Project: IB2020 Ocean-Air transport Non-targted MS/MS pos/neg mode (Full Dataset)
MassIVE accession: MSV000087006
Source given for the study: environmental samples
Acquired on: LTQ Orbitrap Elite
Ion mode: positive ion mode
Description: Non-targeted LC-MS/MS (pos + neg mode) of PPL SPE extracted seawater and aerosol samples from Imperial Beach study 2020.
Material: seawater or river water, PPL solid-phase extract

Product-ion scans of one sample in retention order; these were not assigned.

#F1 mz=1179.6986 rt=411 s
89.9526[2]
96.0279[2]
493.2562[5]
494.2579[6]
533.2870[5]
534.2924[6]
535.2936[3]
551.3024[21]
552.3056[22]
553.3082[11]
591.3320[10]
592.3361[13]
593.3353[7]
609.3414[22]
610.3459[27]
611.3468[14]
612.3445[4]
649.3723[7]
650.3807[9]
651.3740[6]
667.3840[10]
668.3900[12]
669.3922[10]
708.4122[4]
725.4238[4]
726.4215[4]
727.4196[4]
1179.6917[100]

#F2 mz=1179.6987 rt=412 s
127.0077[2]
253.0284[2]
493.2581[6]
495.2603[3]
533.2866[6]
534.2986[8]
535.2911[2]
551.3004[18]
552.3022[19]
553.3077[8]
591.3359[10]
592.3343[15]
593.3309[6]
609.3440[24]
610.3460[30]
611.3481[15]
649.3687[6]
650.3812[10]
651.3748[4]
663.2777[2]
667.3796[11]
668.3856[15]
669.3918[10]
708.4177[4]
726.4249[4]
727.5847[2]
874.9490[2]
1179.6925[100]

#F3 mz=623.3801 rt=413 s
373.2105[31]
374.2139[24]
375.2169[10]
498.2939[84]
499.2975[100]
500.3000[54]

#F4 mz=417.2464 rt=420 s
417.2072[40]
417.2506[100]

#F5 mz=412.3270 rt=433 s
51.9666[22]
92.9057[22]
95.0845[34]
96.9103[28]
101.0587[46]
102.1104[24]
105.0695[23]
107.0403[24]
126.1436[25]
169.9804[22]
182.8427[27]
188.0807[79]
194.2358[25]
256.1537[35]
291.1946[44]
297.2167[23]
304.8822[23]
308.2188[28]
335.9529[28]
352.1566[24]
365.9557[23]
366.2031[45]
380.1885[100]
380.2539[34]
394.1984[74]
394.2891[55]

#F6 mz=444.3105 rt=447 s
115.0749[6]
118.0784[2]
136.0612[7]
144.1018[3]
193.8998[2]
195.8285[2]
213.0829[2]
239.1922[2]
256.0975[2]
287.1800[2]
293.9922[2]
341.1915[3]
397.0642[2]
405.8910[2]
431.9966[5]
432.9951[4]
444.3163[100]

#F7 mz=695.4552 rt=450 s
695.4525[100]

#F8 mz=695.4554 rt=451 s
695.4527[100]

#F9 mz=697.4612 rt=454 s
696.4555[84]
697.4580[100]

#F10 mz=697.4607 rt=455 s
696.4550[100]
696.5588[3]
696.6053[4]
697.4559[89]
697.5604[3]
697.6075[3]

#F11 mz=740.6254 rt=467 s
55.9014[35]
63.9343[36]
82.0113[37]
121.0894[43]
159.1483[37]
200.2347[43]
210.0071[38]
287.6818[37]
301.8724[37]
333.1534[44]
352.9801[42]
371.9611[35]
386.8016[37]
430.8336[42]
431.2176[100]
469.1321[41]
534.9903[44]
583.9409[41]
697.2476[36]
728.1188[64]

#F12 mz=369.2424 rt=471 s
97.0642[5]
109.0643[4]
121.0642[7]
145.1006[10]
147.0799[16]
173.0955[10]
199.1477[5]
209.1529[5]
213.1630[5]
227.1785[4]
305.2256[11]
323.2359[100]
333.2201[8]
351.2308[25]
369.2436[55]
